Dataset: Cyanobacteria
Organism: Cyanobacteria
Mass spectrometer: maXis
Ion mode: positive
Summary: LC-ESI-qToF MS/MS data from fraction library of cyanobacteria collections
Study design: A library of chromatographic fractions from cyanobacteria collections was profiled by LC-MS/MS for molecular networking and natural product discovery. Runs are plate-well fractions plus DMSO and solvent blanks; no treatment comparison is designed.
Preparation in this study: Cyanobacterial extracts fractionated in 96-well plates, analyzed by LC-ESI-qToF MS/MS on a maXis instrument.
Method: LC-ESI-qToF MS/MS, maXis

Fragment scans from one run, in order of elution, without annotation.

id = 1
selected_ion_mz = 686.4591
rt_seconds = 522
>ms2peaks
376.2469 100
684.5795 74
686.4628 59
377.2506 27
236.1507 24
684.4442 22
333.2062 18
456.3669 18
474.3750 18
446.3528 18
354.2628 12
226.9506 11
447.3508 11
338.2688 10
355.2684 10
669.4584 10
592.7520 8
640.4108 8
409.3028 8
487.2378 7
651.4119 7
158.1157 7
306.7493 7
316.1909 7
370.9576 7
409.4961 7
428.3331 7
551.8160 7
378.9003 7
379.2397 7
432.1874 7
546.6711 7
683.4275 7
378.2548 7
480.9713 7
527.3694 7

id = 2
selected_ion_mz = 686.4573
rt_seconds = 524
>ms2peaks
376.2422 100
684.5675 31
446.3402 25
686.4627 20
377.2517 19
474.3752 16
360.2497 13
352.0820 12
428.3399 11
291.2251 10
249.1491 10
541.3773 10
263.1671 10
271.0944 10
358.2276 10
393.2745 10
447.3484 10
236.1483 9
430.9374 9
684.4476 9
241.1993 9
354.2664 9
634.8698 9
391.3350 9
600.3466 9
254.1693 8
365.1945 8
606.3125 8
617.7852 8
394.8707 8
309.1653 8
339.2166 8
351.2571 8
418.8759 8
473.1623 8
345.0738 8

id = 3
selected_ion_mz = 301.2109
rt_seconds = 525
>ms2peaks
301.2096 100
258.2484 15
133.1032 9
280.6876 6
243.1878 6
252.2056 5
276.2647 5
183.8300 5
257.2659 5
96.8529 5
97.0999 5
240.2289 5
213.1345 5
113.1249 5
180.1783 5
299.1927 4
239.2465 4
110.1055 4
259.2521 4
118.9605 4
243.1598 4
281.2447 4
261.9962 4
299.1066 4
257.2420 3

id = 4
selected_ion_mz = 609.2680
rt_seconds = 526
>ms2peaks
609.2721 100
550.2540 82
606.4263 18
477.2271 12
551.2578 12
588.4451 10
287.2376 10
422.1080 10
607.2675 10
532.2357 9
362.7186 9
430.2021 9
536.2397 9
386.1940 9
462.3449 9
485.2699 9
189.0888 8
305.2407 8
340.1959 8
505.2485 8
393.3415 8
452.2388 8
540.2847 8
552.2482 8
181.0503 8
280.2609 8
421.2457 8
478.2345 8
533.2570 8
536.2812 8
537.2357 8
333.1296 8
411.2065 8
460.2460 8
521.2256 8
607.3043 8

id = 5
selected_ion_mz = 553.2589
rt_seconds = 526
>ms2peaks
301.2100 100
313.2010 50
553.2599 26
276.2216 19
331.2137 19
257.2451 18
422.8544 17
315.2173 15
404.3436 14
437.1820 14
295.1968 13
258.2469 11
511.4062 11
113.0932 10
225.1246 9
304.2139 9
414.5000 9
294.2326 8
410.0829 8
425.3488 8
296.1986 8
420.1924 8
471.5659 8
294.8228 8
343.0247 8
413.3784 8
170.9543 8
414.8405 7
424.2289 7
303.2515 7
314.2031 7
487.2405 7
207.1765 7
227.1239 7
277.1674 7
278.1458 7

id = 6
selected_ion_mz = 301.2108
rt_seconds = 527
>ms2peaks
301.2104 100
258.2492 36
276.2607 10
257.2449 7
299.2756 7
259.2532 6
239.2380 6
187.1072 4
137.1381 4
173.1447 4
139.1099 4
179.1488 4
191.1720 4
202.1257 4
101.0561 4
168.1480 4
109.0971 3
181.1577 3
200.9785 3
202.1625 3
241.2304 3
218.1088 3
222.2226 3
260.0446 3
240.2343 3

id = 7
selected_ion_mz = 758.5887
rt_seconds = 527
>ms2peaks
758.5869 100
671.5226 86
684.5526 30
672.5228 25
498.3749 22
236.1509 18
685.5480 14
391.2797 12
482.3742 11
415.2842 11
673.5248 11
686.5605 10
500.3895 9
369.2908 9
699.5142 9
522.3771 9
755.5519 8
474.3746 8
393.2937 8
480.3686 7
524.3979 7
263.1607 7
177.1219 7
670.5066 7
162.1120 7
675.5338 6
504.3744 6
142.1206 6
411.2974 6
501.2540 6
329.1279 5
315.1858 5
345.2071 5
416.2847 5
551.4266 5
501.3832 5

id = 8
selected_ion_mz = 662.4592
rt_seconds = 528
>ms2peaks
376.2450 100
662.4599 87
377.2483 28
413.3485 8
422.3469 6
309.2050 5
378.2556 5
422.8571 4
295.1953 4
407.2572 4
532.9677 3
659.4162 3
532.4623 3
659.4528 3
331.2142 3
301.2165 3
413.8475 3
274.1808 3
275.1373 3
392.2064 2
422.9314 2
377.8584 2
427.8533 2
433.8617 2
257.2479 2
313.1999 2
347.1866 2
424.8560 2
267.1442 2
312.2462 2
660.4149 2
383.2163 2
413.9879 2
589.4705 2
658.9459 2
294.7449 2

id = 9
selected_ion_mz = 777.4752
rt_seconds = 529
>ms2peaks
777.4783 100
469.2733 23
774.6206 17
550.2733 12
285.2425 12
470.2776 11
331.1905 9
549.2775 8
597.4235 8
774.5417 8
612.3483 7
709.3889 7
680.5701 7
241.1756 7
236.1423 6
249.1596 6
635.0932 6
695.2386 6
246.1402 6
381.1900 6
402.2830 6
420.8760 6
437.2195 6
375.2657 6
553.2905 6
608.0021 6
637.3875 6
761.4238 6
409.2631 5
619.4908 5
706.5643 5
263.1617 5
775.5474 5
308.0898 5
349.1171 5
573.1530 5

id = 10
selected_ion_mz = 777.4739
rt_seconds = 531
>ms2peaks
777.4764 100
469.2803 20
226.9460 8
775.5018 8
774.6134 7
711.7985 7
449.4411 7
502.7451 7
761.4756 7
419.2564 7
173.1584 7
552.2982 7
158.9629 6
283.2019 6
677.3182 6
731.4091 6
649.3854 6
288.9246 6
356.1508 6
724.7444 6
290.1505 6
397.1933 6
447.3338 6
360.1019 6
384.2308 6
285.2414 5
501.1398 5
498.2612 5
705.8002 5
203.0556 5
648.3580 5
149.0036 5
149.0959 5
261.8330 5
282.1445 5
301.2123 5

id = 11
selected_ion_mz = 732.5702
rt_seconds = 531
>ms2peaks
498.3760 100
732.5759 68
236.1496 62
474.3778 49
645.5114 49
646.5074 40
480.3637 38
320.2213 27
522.3860 20
499.3818 19
730.4901 18
326.9085 18
413.2385 18
673.5370 17
123.0816 17
307.2124 17
675.5323 17
166.0976 16
189.0896 16
470.3499 16
526.4384 16
693.5233 16
724.4497 16
406.2967 16
475.3862 16
206.1502 16
218.1419 16
226.9538 16
412.3853 16
212.1631 15
397.1849 15
499.4170 15
237.1546 15
341.2743 15
557.4372 15
235.1889 14

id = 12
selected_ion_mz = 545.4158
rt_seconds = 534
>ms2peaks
545.4175 100
461.2609 12
107.0945 11
353.2498 10
265.2776 9
177.0909 8
393.2053 8
388.2169 8
540.9122 8
149.1276 8
240.0797 8
266.1114 8
507.2494 8
476.2277 7
495.8920 7
543.3498 7
289.1515 7
528.4221 7
224.9048 7
489.7989 7
263.1294 6

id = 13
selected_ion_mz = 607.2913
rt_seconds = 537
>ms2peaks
607.2922 100
533.2537 12
535.2706 9
534.2592 4
461.2339 3
460.2273 2
536.2686 2
327.2266 2
447.2138 2
519.2357 2
505.2237 1
537.2717 1
550.2587 1
561.2468 1
579.2913 1
604.4166 1
212.2003 1
551.2537 1
322.2184 1
328.2351 1
434.2535 1
491.2452 1
435.2153 1
508.2738 1
520.2407 1
506.2329 1
521.2256 1
433.2061 1
446.2154 1
462.2457 1
605.2860 1
489.2643 1
580.2919 1
589.2885 1
490.2411 1
574.5389 1

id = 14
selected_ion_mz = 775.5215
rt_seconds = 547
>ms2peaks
775.5208 100
564.3296 29
611.3382 18
226.9509 16
773.4863 15
469.2768 15
320.2245 13
565.3324 11
583.3405 11
595.4347 9
541.3000 9
443.1924 8
267.1672 8
362.9208 8
373.1151 8
616.1359 8
745.4922 7
321.2278 7
644.3832 7
701.0699 7
200.9565 7
647.5063 7
707.0057 7
772.9832 7
285.1443 7
435.3336 7
451.2188 7
596.8683 7
755.4756 7
331.2987 7
408.2043 7
519.3331 7
612.3463 7
686.3866 7
109.0995 7
674.7147 7

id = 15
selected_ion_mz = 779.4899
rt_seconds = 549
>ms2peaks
779.4945 100
775.5179 25
776.5266 18
226.9547 10
301.0894 9
644.3714 8
385.1813 8
469.2766 8
777.5255 8
761.4750 7
777.4738 7
612.3868 7
762.4802 6
565.3310 6
394.1919 5
564.3303 5
315.1146 5
693.4108 5
541.2937 5
763.4858 5
471.2208 5
528.2937 4
185.0418 4
612.3455 4
375.1169 4
734.4697 4
211.2035 4
695.3972 4
642.3638 4
149.0229 3
391.2849 3
269.1390 3
561.2878 3
451.2103 3
470.2861 3
429.1795 3

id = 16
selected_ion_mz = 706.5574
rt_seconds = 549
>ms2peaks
446.3458 100
236.1479 90
362.9297 74
500.3951 69
376.2451 64
706.5571 58
234.9629 55
414.8459 49
472.3638 48
482.3793 46
311.2696 42
335.1900 41
296.8675 40
704.4547 40
430.9319 39
703.6069 39
472.7092 38
703.6544 38
264.2732 37
385.8238 35
68.0977 35
138.0957 35
190.9716 35
291.0460 34
301.2015 34
353.7394 34
110.0578 33
144.1004 33
255.0592 33
430.8891 33
440.3812 33
459.2234 33
641.3724 33
349.2133 32
528.7873 32
661.0788 32

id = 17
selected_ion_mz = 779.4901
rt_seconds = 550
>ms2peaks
779.4938 100
469.2747 37
541.2973 27
555.3101 19
564.3303 17
761.4677 16
385.1784 14
597.3577 14
371.1645 14
373.1006 13
583.3427 12
653.4264 12
387.1205 11
775.5267 11
201.0441 10
185.0422 10
611.3408 10
226.9527 10
243.0788 10
762.4860 10
777.5215 9
652.4141 9
651.4130 9
556.3234 8
697.5464 8
301.0864 8
684.4000 8
776.5357 8
542.2937 8
234.1919 7
637.3926 7
566.3438 7
575.2692 7
307.2343 7
693.4140 7
181.0541 6

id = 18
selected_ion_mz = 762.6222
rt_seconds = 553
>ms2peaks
762.6215 100
236.1478 25
524.3931 21
760.6058 18
759.5894 17
469.2730 15
474.3761 14
672.5128 9
758.5880 9
226.9504 9
500.3932 7
475.3800 6
288.9289 6
759.4567 5
522.3666 5
313.2719 5
492.8953 5
501.3887 5
499.3714 5
758.4767 5
424.8947 4
506.3732 4
760.7958 4
393.1923 4
468.9040 4
525.3941 4
671.5206 4
158.9701 4
760.7134 4
674.5385 3
144.1013 3
560.8789 3
693.4169 3
758.8920 3
747.4978 3
536.2902 3

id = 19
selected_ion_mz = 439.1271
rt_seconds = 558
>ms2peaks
439.1282 100
437.1330 77
277.1821 13
184.9407 8
122.1125 8
436.8226 7
132.9588 7
107.0905 7
196.1724 7
183.9472 6
309.1356 6
327.2258 6
135.0930 6
345.2401 6
156.8897 6
402.8825 6
135.1190 6
177.1652 6
182.9363 5
278.1807 5
96.0931 5
116.0508 5

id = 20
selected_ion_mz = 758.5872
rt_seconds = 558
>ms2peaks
758.5881 100
522.3873 93
236.1482 92
671.5208 89
524.3934 65
755.4921 56
756.4946 54
474.3755 46
498.3816 46
313.2787 42
671.5818 36
457.3669 35
301.0878 35
684.5665 28
220.9320 27
446.3510 25
499.3856 24
525.4103 24
629.4687 23
435.2849 23
347.1826 22
226.9603 21
672.5223 21
144.1054 20
213.2171 20
236.2558 20
373.1160 20
589.3567 20
673.5272 20
256.0526 19
301.9031 19
438.4048 19
550.4110 19
291.2339 19
359.2230 19
415.1754 19

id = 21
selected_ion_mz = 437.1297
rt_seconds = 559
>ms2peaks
437.1306 100
277.1778 18
184.9389 6
182.9410 6
278.1809 4
107.0857 2
195.1733 2
244.9581 2
121.1021 2
353.1714 2
135.1176 1
212.2013 1
177.1632 1
404.0897 1
301.1792 1
315.8589 1
177.0052 1
213.1816 1
367.2416 1
161.0072 1
267.2686 1
276.9867 1
200.9907 1
321.8509 1
358.1372 1
435.2888 1
242.9568 1
368.1691 1
387.0023 1
162.9571 1
271.0138 1
132.9607 1
183.9451 1
257.0854 1
257.1077 1
279.1307 1

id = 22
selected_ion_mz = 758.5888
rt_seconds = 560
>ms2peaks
758.5948 100
474.3802 64
524.3925 58
236.1487 47
498.3874 38
500.3979 38
525.4055 37
672.5179 33
671.5186 32
526.3974 30
369.3040 29
456.3717 27
522.3722 24
684.5521 21
469.3280 20
690.4194 19
288.9201 18
405.3349 18
360.2699 17
162.1102 16
199.9903 16
200.1254 16
347.1380 16
506.3783 16
699.5280 16
412.3817 15
236.1915 14
237.1529 14
239.0570 14
482.3875 14
543.3268 14
545.4397 14
693.4193 14
699.3175 14
252.2671 14
347.2084 14

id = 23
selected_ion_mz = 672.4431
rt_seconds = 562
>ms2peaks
376.2451 100
672.4446 61
377.2477 21
378.2537 8
670.4732 3
669.4719 3
319.1896 3
282.2815 2
320.0641 2
382.7457 2
460.2906 2
164.0808 2
238.1804 2
360.2429 2
376.3517 2
570.3864 2
638.9355 2
248.2052 1
415.3044 1
652.4948 1
283.8487 1
169.0165 1
381.2830 1
490.3183 1
636.3925 1
219.1000 1
321.1984 1
358.2283 1
495.7762 1
593.7413 1
220.1306 1
284.1069 1
294.0487 1
554.2549 1
355.2648 1
436.3311 1

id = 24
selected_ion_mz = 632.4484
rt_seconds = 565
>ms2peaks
376.2466 100
632.4492 48
377.2504 23
279.1928 12
378.2487 4
226.9529 3
362.9240 2
430.9137 2
498.9029 1
422.2899 1
156.0975 1
280.1943 1
374.2351 1
379.2433 1
299.1424 1
421.2628 1
376.3310 1

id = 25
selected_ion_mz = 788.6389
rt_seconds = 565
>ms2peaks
788.6426 100
524.3885 37
786.6222 32
236.1517 26
500.3947 25
362.9250 14
697.5258 13
506.3796 13
698.5502 12
226.9455 12
784.6069 11
699.5383 11
527.4117 11
137.0244 10
785.6152 10
309.2366 10
442.3176 10
575.8948 9
198.9837 9
507.3343 9
507.3922 9
200.1280 9
431.1912 9
633.5892 9
189.0869 8
360.2719 8
376.2426 8
413.1415 8
445.2988 8
505.3950 8
526.4073 8
763.2089 8
371.1765 8
459.2367 8
579.3820 8
237.1496 8

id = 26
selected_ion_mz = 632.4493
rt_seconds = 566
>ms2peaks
376.2465 100
632.4515 48
377.2486 23
430.9163 11
362.9259 9
279.1940 7
226.9524 7
280.1982 4
378.2598 4
424.9028 4
498.9083 4
629.4623 4
462.3308 3
196.0936 3
212.1988 3
630.4703 3
543.3830 2
437.3430 2
475.7360 2
533.2010 2
363.9321 2
588.1738 2
221.1185 2
393.2927 2
406.8514 2
360.2515 2
205.1004 2
219.1489 2
336.2486 2
376.3951 2
485.7730 2
298.9158 2
369.1745 2
630.8080 2
178.9074 2
300.1835 2

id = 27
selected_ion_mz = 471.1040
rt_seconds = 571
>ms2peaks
471.1055 100
172.1154 29
286.0342 10
116.0496 9
467.5318 9
200.9541 8
396.1949 7
469.3690 7
173.1152 6
316.9565 6
468.3154 6
129.1452 5
103.0572 5
174.1165 5
395.1634 5
461.3210 5
288.0352 5
468.5384 5
212.1982 5
428.8103 5
468.3800 5
115.0730 5
189.0327 5
333.8839 5
225.0453 4
229.9112 4
405.8561 4
446.3962 4
469.4489 4
128.1410 4
268.0165 4
343.2110 4
226.9482 4
460.2231 4
377.1205 4

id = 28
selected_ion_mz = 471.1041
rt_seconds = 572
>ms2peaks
471.1056 100
172.1155 10
116.0542 6
467.5457 4
173.1187 3
286.0370 3
288.9118 2
466.5351 2
128.1429 2
200.9515 2
265.0999 2
468.5433 2
288.0297 2
181.0864 2
256.1675 2
351.8453 1
399.1324 1
314.8521 1
430.1431 1
174.1094 1
449.1722 1
468.7942 1
201.0559 1
241.2751 1
274.7986 1
271.0273 1
157.0394 1
252.8811 1
363.2938 1
140.1432 1
177.0568 1
413.8103 1
456.4441 1
469.2586 1

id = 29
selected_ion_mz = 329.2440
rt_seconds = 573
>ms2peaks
329.2468 100
327.2324 14
305.9178 7
290.1344 7
286.3126 6

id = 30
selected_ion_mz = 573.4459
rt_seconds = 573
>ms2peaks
573.4495 100
149.1036 11
214.2124 11
313.2860 11
434.0114 10
439.1348 10
570.8349 10
570.5211 10
571.6072 10
556.3906 9
226.9575 9
337.2239 9
406.1975 9
505.3425 9
225.0814 8
263.1171 8
542.6922 8
571.4152 8
418.8663 8
165.0736 8
302.1762 8
441.3272 8
352.8615 7
437.1434 7
473.1030 5

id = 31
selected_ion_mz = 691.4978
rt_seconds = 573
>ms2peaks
691.5061 100
480.3101 71
376.2487 49
481.3114 44
337.2365 11
377.2450 11
392.2246 9
517.3456 9
504.7610 8
130.1198 8
382.3186 8
582.7514 8
402.2080 7
381.2414 7
563.3321 7
362.9524 7
461.2746 7
689.7878 7
358.2357 7
199.2313 7
341.3041 7
377.1563 6
399.8883 6
336.2653 6
383.3033 6
482.3058 6
360.2463 6
464.8894 6
661.7722 6
156.0931 6
220.9381 6
416.0888 6
449.3579 6
226.9755 6
273.9579 6
303.2016 6

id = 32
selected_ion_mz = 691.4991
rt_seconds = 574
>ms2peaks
691.5031 100
480.3096 61
376.2454 42
481.3141 26
377.2513 10
482.3168 7
547.3931 6
363.2169 6
527.3151 6
255.0913 6
283.0881 6
95.0849 6
221.1240 6
158.1233 5
188.1547 5
241.1663 5
276.0663 5
360.2489 5
435.2660 5
439.1336 5
531.3768 5
352.2589 5
137.0872 5
443.2808 5
347.2266 5
257.1521 5
177.1242 5
315.8833 5
393.3352 5
688.5679 5
220.9375 5
292.2087 5
483.3010 5
528.3576 5
315.1656 5
557.4600 5

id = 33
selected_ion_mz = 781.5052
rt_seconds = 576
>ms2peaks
781.5035 100
541.3008 26
763.4857 24
693.4181 24
597.3494 23
697.5349 21
698.5298 18
778.5613 17
226.9567 17
469.2759 17
555.3088 16
779.4875 15
694.4192 14
710.5663 14
511.2906 13
695.5265 13
373.1145 13
416.1682 13
294.9329 12
602.5361 12
470.2824 12
535.2908 12
651.4064 12
764.4941 12
288.9193 12
251.1454 11
185.0376 11
497.2403 11
349.2396 11
552.2925 11
374.1227 11
471.2863 11
522.3669 11
371.1640 11
542.3060 11
620.5203 11

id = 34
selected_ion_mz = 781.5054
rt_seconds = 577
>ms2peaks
781.5050 100
693.4150 24
469.2719 14
602.5286 12
697.5413 11
694.4188 9
763.4987 8
470.2825 7
541.2979 7
612.3858 6
779.4880 6
226.9483 5
764.4963 5
542.2978 5
584.5165 5
652.4234 5
644.3798 4
698.5353 4
528.2811 4
611.3712 4
414.1727 4
604.5318 4
181.0492 4
236.1509 4
185.0369 4
641.3838 4
315.1025 4
778.5595 4
555.3029 3
705.9097 3
566.5250 3
349.2377 3
643.3843 3
474.3822 3
597.3535 3
684.3876 3

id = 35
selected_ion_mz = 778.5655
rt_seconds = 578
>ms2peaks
602.5349 100
778.5692 41
693.4179 24
603.5401 17
282.2794 17
763.4943 16
644.3630 13
373.1108 12
301.0838 12
285.2379 11
264.2691 10
566.5095 10
308.1938 10
774.6232 10
529.3315 10
430.9243 9
641.3984 9
252.2695 9
696.5231 9
612.3820 8
695.5195 8
300.2850 8
666.7655 8
469.2638 8
585.5019 8
709.4998 8
156.0401 8
457.1865 7
415.1537 7
485.3385 7
358.2906 7
163.1478 7
201.0296 7
257.0718 7
286.2542 7
349.2762 7

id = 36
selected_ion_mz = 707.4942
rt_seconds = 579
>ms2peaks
707.4955 100
496.2986 90
236.1475 87
446.3455 61
500.3915 43
428.3381 33
619.4918 29
447.3573 28
411.0437 27
228.9548 27
497.3105 23
632.5262 22
208.9857 20
355.2079 20
482.3873 19
705.4694 19
291.2631 18
636.3505 18
705.6191 18
362.9053 18
652.6360 18
350.2700 18
447.2782 18
298.1580 17
376.2441 17
300.1236 17
437.1913 16
211.0307 16
415.1091 16
429.3331 16
540.4294 16
227.9590 15
287.2990 15
637.7629 15
641.1450 15
703.4795 15

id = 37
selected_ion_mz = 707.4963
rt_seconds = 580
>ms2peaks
496.3056 100
707.4952 96
236.1498 51
500.3929 49
446.3462 48
619.4907 33
497.3022 29
226.9615 27
472.3572 21
95.9758 20
704.4808 19
705.4676 17
362.2272 15
584.7834 15
235.1704 15
452.3313 15
499.4164 14
147.0420 13
396.3246 13
237.1585 13
636.3138 13
642.9106 13
220.9284 12
475.3752 12
672.9372 12
704.5261 12
438.3994 12
492.4798 12
620.4760 12
704.8269 12
705.9898 12
280.1919 12
347.2522 12
498.3628 12
561.4043 12
501.3754 11

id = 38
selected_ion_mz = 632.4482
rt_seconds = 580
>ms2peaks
376.2429 100
632.4415 31
377.2487 29
226.9521 21
422.2908 19
430.9148 14
362.9244 10
559.2719 10
421.2505 9
423.2902 9
553.1679 8
629.4597 7
281.1889 7
158.9625 7
279.2000 7
196.1022 7
435.3792 7
540.7677 6
248.2019 6
378.2584 6
519.2377 6
183.0650 6
348.2617 6
360.2526 6
566.1206 6
221.1504 6
280.1966 6
363.9286 6
598.3959 6
156.9890 6
231.1951 6
376.8922 6
393.2638 6
532.4917 6
394.2472 6
570.2766 6

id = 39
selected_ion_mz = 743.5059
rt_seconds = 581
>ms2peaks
743.5048 100
226.9525 10
285.2404 6
740.5103 5
741.6685 4
688.7727 4
505.3013 4
741.5006 4
574.5007 4
303.2010 4
682.7632 3
708.4731 3
740.4402 3
200.9483 3
321.1692 3
740.4928 3
320.8696 3
424.7969 3
741.9598 3
391.2974 3
739.4951 3
221.0708 3
332.8225 3
140.0770 3
240.1259 3
421.2600 3
545.4069 3
621.4861 3
581.3818 3
524.2577 3
678.5440 3
730.5755 3
149.1009 3
305.1727 3
541.8853 3
660.5171 3

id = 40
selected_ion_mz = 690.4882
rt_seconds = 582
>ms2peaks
376.2455 100
690.4935 25
377.2475 24
480.3112 12
378.2534 10
418.2547 7
345.1604 7
234.1963 7
484.4353 7
237.0731 6
427.0232 6
136.0477 6
688.5377 6
449.2726 6
647.2490 6
688.4337 6
307.2206 6
302.1842 6
343.2292 6
554.3867 6
226.9481 5
367.3216 5
379.2574 5
429.1852 5
686.4450 5
687.5889 5
285.2355 5
557.0375 5
189.1281 5
255.1231 5
347.2194 5
412.3775 5
458.3630 5
558.7770 5
234.1586 5
235.1295 5
